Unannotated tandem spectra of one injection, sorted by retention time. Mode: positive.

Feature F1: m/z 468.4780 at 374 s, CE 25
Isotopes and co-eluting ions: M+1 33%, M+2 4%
++++, over 50%: 212.2372	468.4775	283.2628 | +++, 15 to 50%: 230.2474 | ++, 4 to 15%: 240.2692 | +, up to 4%: 89.0604	133.0855

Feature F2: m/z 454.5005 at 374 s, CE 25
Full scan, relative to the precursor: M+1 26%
++++, over 50%: 454.4980 | ++, 4 to 15%: 102.1281	103.1316	264.9310	212.1800 | +, up to 4%: 82.0642

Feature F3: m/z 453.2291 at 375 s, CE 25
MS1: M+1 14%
++++, over 50%: 102.1282

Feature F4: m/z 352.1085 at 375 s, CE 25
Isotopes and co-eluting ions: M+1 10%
++++, over 50%: 102.1283 | ++, 4 to 15%: 97.4839 | +, up to 4%: 135.7053	194.7185	126.6745

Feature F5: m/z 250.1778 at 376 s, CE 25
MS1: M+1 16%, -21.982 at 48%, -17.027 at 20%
++++, over 50%: 250.1776 | ++, 4 to 15%: 155.1851	217.9713

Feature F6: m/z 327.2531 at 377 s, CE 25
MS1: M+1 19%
++++, over 50%: 327.2522	95.0861 | +++, 15 to 50%: 127.1120	81.0707	89.0602	271.2285	161.1328	261.7348	109.1019	97.1017	200.0354

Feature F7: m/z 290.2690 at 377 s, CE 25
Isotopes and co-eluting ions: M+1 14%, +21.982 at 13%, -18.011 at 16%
++++, over 50%: 290.2672 | ++, 4 to 15%: 242.2480	224.0763	93.0505	175.1690	152.9207

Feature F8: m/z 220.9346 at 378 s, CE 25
++++, over 50%: 90.9773

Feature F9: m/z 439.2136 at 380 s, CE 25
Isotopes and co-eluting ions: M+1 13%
++++, over 50%: 102.1283	88.1127 | ++, 4 to 15%: 90.9774

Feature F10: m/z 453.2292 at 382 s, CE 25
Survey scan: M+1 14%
++++, over 50%: 102.1283 | +, up to 4%: 336.3805

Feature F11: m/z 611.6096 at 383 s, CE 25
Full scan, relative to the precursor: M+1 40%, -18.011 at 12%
++++, over 50%: 256.2634	580.4592 | +++, 15 to 50%: 338.3399 | ++, 4 to 15%: 294.1310	212.7824

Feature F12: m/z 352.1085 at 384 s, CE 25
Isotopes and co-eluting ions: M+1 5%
++++, over 50%: 102.1283 | ++, 4 to 15%: 333.0417	134.9415

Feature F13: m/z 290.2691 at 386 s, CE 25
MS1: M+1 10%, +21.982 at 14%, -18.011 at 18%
++++, over 50%: 290.2679 | ++, 4 to 15%: 242.2479	208.0107	90.9775	218.7640	173.8869	180.0206	268.1956

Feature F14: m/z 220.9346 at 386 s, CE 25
++++, over 50%: 90.9771 | ++, 4 to 15%: 175.1495

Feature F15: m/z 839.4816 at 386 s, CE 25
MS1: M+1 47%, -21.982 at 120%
++++, over 50%: 839.4809 | +++, 15 to 50%: 580.4939	509.2022 | ++, 4 to 15%: 455.2121	451.5087	437.2090	383.6948	145.1190	204.7896	76.0794	742.8505

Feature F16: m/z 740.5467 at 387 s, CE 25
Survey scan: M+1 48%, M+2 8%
++++, over 50%: 88.1127 | ++, 4 to 15%: 119.0858

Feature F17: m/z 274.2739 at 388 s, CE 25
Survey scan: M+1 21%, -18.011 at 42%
++++, over 50%: 274.2741 | ++, 4 to 15%: 274.3041 | +, up to 4%: 274.2151	274.2258

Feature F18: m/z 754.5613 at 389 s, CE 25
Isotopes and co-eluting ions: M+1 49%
++++, over 50%: 102.1282 | ++, 4 to 15%: 119.0858

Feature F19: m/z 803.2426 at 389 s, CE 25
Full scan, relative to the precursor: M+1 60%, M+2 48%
++++, over 50%: 184.0732 | +++, 15 to 50%: 339.2878 | ++, 4 to 15%: 185.0756	652.2662	96.9931

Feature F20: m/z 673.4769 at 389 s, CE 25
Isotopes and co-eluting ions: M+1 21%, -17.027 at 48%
++++, over 50%: 119.0858	120.0891 | ++, 4 to 15%: 121.0924	656.4473 | +, up to 4%: 129.0548

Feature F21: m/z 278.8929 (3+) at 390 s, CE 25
++++, over 50%: 80.9486 | +++, 15 to 50%: 580.4439	580.5220	243.2110 | ++, 4 to 15%: 261.2198	81.0704	97.4827	135.0811	295.9295	149.0234	82.5285	223.8475	149.0966	579.0096

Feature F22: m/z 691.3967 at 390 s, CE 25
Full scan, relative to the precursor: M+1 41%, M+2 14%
++++, over 50%: 691.3971 | ++, 4 to 15%: 184.0739 | +, up to 4%: 425.6827	268.1054	163.9339	315.0598	100.0913

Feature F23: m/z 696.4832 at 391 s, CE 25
++++, over 50%: 119.0858 | ++, 4 to 15%: 135.0806 | +, up to 4%: 317.1117	426.6551	162.8703

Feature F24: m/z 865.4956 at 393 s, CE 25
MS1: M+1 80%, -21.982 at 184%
++++, over 50%: 865.4968 | ++, 4 to 15%: 509.2042	463.2192	481.2306	527.2186 | +, up to 4%: 176.9926	198.9743	142.9484	175.8316	124.9380	532.1277	305.1976

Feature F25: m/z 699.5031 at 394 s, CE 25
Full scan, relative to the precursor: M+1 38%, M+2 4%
++++, over 50%: 119.0858 | +++, 15 to 50%: 120.0891 | ++, 4 to 15%: 129.0549	654.4410 | +, up to 4%: 135.0806

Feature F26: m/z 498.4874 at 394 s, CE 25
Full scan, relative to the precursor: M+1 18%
++++, over 50%: 498.4890 | +++, 15 to 50%: 242.2472	283.2624	269.2468	256.2631 | ++, 4 to 15%: 230.1699	496.6588	442.2217	118.1203

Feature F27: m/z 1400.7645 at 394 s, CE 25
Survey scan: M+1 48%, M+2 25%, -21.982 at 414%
++++, over 50%: 1087.6853 | +++, 15 to 50%: 1400.7634	336.0667 | ++, 4 to 15%: 884.5927	1179.6550	1382.7319	120.8539	704.5425	744.5330	132.9875 | +, up to 4%: 358.6941	285.0404	399.2212	176.8578

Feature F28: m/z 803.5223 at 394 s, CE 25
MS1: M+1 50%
++++, over 50%: 339.2885	184.0732 | +++, 15 to 50%: 385.2730 | ++, 4 to 15%: 185.0773	707.2201	763.5146	188.9505

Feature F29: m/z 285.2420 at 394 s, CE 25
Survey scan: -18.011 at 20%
++++, over 50%: 285.2420 | +++, 15 to 50%: 81.0707	85.0651	115.0900

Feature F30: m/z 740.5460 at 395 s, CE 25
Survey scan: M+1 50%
++++, over 50%: 88.1127 | ++, 4 to 15%: 119.0858

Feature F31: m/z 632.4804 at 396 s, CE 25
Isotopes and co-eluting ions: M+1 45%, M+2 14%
++++, over 50%: 102.1282

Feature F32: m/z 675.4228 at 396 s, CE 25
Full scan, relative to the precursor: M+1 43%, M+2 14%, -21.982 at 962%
++++, over 50%: 675.4222 | ++, 4 to 15%: 75.0467 | +, up to 4%: 184.0735	75.0430	159.8676	147.9241

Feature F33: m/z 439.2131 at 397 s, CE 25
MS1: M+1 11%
++++, over 50%: 102.1282 | +++, 15 to 50%: 88.1127 | ++, 4 to 15%: 248.8497	312.8996

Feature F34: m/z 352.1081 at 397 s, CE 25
++++, over 50%: 102.1281 | ++, 4 to 15%: 164.6214	82.3634	81.5008	230.6363	113.0352	104.2529

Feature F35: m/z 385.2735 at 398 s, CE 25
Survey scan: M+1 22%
++++, over 50%: 385.2728	93.0703	91.0549	119.0857 | +++, 15 to 50%: 79.0550	95.0861	131.0856	81.0709	159.1170	145.1011	107.0860	105.0705	230.2552	133.1014

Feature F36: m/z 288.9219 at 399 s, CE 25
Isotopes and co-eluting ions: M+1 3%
++++, over 50%: 90.9772 | +++, 15 to 50%: 220.9347 | ++, 4 to 15%: 97.4796

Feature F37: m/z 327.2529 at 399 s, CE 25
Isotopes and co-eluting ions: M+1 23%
++++, over 50%: 327.2525	89.0606	127.1124 | +++, 15 to 50%: 109.1019	95.0860	133.0850	323.8198	282.0889

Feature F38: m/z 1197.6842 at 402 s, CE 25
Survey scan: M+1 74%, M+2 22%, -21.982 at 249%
++++, over 50%: 336.0667 | +++, 15 to 50%: 1197.6846	884.6063 | ++, 4 to 15%: 1179.6755	132.9871	226.0699 | +, up to 4%: 704.5457

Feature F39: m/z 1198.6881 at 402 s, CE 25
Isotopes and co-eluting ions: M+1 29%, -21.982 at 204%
++++, over 50%: 336.0664	1198.6877 | +++, 15 to 50%: 885.6096	337.0709	1180.6796 | ++, 4 to 15%: 884.6059	132.9877	226.0687 | +, up to 4%: 607.7377	321.9213

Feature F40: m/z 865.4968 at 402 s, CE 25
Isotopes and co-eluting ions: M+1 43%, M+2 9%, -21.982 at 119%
++++, over 50%: 865.4977	463.2203	509.2039 | +, up to 4%: 481.2342	527.2172	509.2765	206.0655	785.7531	658.9803	343.8944	755.6249

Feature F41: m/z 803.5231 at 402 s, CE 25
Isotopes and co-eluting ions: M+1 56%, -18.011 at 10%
++++, over 50%: 339.2890 | +++, 15 to 50%: 184.0740	385.2728 | ++, 4 to 15%: 293.2271	311.2354	87.9652	173.1316	464.9356	195.7972

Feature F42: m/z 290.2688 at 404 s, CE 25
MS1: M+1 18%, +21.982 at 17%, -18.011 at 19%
++++, over 50%: 290.2672 | +++, 15 to 50%: 242.2477 | ++, 4 to 15%: 227.9956	273.2056

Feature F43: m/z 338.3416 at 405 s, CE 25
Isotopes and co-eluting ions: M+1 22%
++++, over 50%: 338.3410	88.1126 | +++, 15 to 50%: 83.0862	321.3161	303.3046	149.1327	97.1021	95.0861	163.1479	135.1170	111.1171	81.0706 | ++, 4 to 15%: 121.1014	123.1167

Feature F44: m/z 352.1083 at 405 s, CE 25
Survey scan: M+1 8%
++++, over 50%: 102.1282 | +, up to 4%: 180.1368	95.0865

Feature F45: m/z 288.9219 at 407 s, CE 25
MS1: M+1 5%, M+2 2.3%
++++, over 50%: 90.9772 | +++, 15 to 50%: 220.9349 | ++, 4 to 15%: 97.4820 | +, up to 4%: 170.0386	101.3151	158.7801

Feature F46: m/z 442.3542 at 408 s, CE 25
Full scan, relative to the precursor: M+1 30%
++++, over 50%: 442.3549 | +++, 15 to 50%: 91.0547	350.2919 | +, up to 4%: 268.9593	126.8892

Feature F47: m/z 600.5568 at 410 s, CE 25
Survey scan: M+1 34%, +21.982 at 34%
++++, over 50%: 600.5580 | +++, 15 to 50%: 344.3159	283.2629 | ++, 4 to 15%: 494.4918 | +, up to 4%: 430.8179	362.6605	89.0603	84.9930	83.0489	284.3000	96.9748	78.9313	85.0035	262.9750

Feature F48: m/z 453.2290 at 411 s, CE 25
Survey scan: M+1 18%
++++, over 50%: 102.1282 | ++, 4 to 15%: 187.0365 | +, up to 4%: 165.0912	278.1365	340.7473	111.9755

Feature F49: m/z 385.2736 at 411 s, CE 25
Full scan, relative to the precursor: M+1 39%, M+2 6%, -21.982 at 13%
++++, over 50%: 385.2786	91.0547	133.1005	227.1124	131.0853	188.2238

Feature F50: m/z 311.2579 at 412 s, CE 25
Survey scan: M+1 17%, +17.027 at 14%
++++, over 50%: 311.2576 | +++, 15 to 50%: 81.0705	83.0863	121.1007	275.1998	95.0858	174.0985	164.1774

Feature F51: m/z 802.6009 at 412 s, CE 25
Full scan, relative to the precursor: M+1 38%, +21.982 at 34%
++++, over 50%: 184.0735 | ++, 4 to 15%: 185.0769 | +, up to 4%: 86.0971	222.0883

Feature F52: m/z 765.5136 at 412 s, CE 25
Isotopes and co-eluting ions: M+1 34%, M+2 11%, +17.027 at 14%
++++, over 50%: 638.4523	514.4593	697.5231 | +++, 15 to 50%: 86.0970	146.9826	498.4040	331.1373 | ++, 4 to 15%: 142.1011

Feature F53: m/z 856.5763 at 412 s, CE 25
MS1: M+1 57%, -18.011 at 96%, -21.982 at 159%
++++, over 50%: 856.5761 | ++, 4 to 15%: 184.0734 | +, up to 4%: 156.8931	303.6716	117.0919	428.7955	267.8940	396.1343	118.9483	138.9522

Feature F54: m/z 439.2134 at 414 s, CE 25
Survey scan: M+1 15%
++++, over 50%: 102.1282 | +++, 15 to 50%: 88.1125 | ++, 4 to 15%: 230.0000	155.0265

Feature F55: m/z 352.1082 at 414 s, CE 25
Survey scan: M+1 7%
++++, over 50%: 102.1283 | ++, 4 to 15%: 115.2592 | +, up to 4%: 148.7460	240.5758	91.4576	109.7665

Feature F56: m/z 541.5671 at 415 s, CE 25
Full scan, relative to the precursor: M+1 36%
++++, over 50%: 256.2633	312.3259	284.2948 | +++, 15 to 50%: 541.5671 | ++, 4 to 15%: 312.2893

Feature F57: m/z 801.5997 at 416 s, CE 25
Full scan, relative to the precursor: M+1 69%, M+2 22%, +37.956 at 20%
++++, over 50%: 184.0734 | ++, 4 to 15%: 86.0970	580.4230	618.4551	222.0890 | +, up to 4%: 186.8336	641.9641

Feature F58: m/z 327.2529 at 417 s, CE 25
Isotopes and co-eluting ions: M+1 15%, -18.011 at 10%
++++, over 50%: 327.2517	89.0602 | +++, 15 to 50%: 83.0865	123.1173	105.9854	95.0862	115.8480

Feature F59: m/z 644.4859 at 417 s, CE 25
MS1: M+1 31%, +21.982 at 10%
++++, over 50%: 644.4866 | ++, 4 to 15%: 532.3575	89.0601	133.0854	279.1032

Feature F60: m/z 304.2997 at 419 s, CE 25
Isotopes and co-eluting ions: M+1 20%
++++, over 50%: 304.2998 | ++, 4 to 15%: 230.8921	213.9797

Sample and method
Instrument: Thermo Q Exactive Orbitrap
Method: positive ion mode
Run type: pooled QC
Sample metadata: sample source: Renal cancer cells (RCC4) Factor Value[Ion; chromatography: Reversed phase; ACQUITY UPLC CSH C18 (150 x 2.1mm,1.7um)
Project: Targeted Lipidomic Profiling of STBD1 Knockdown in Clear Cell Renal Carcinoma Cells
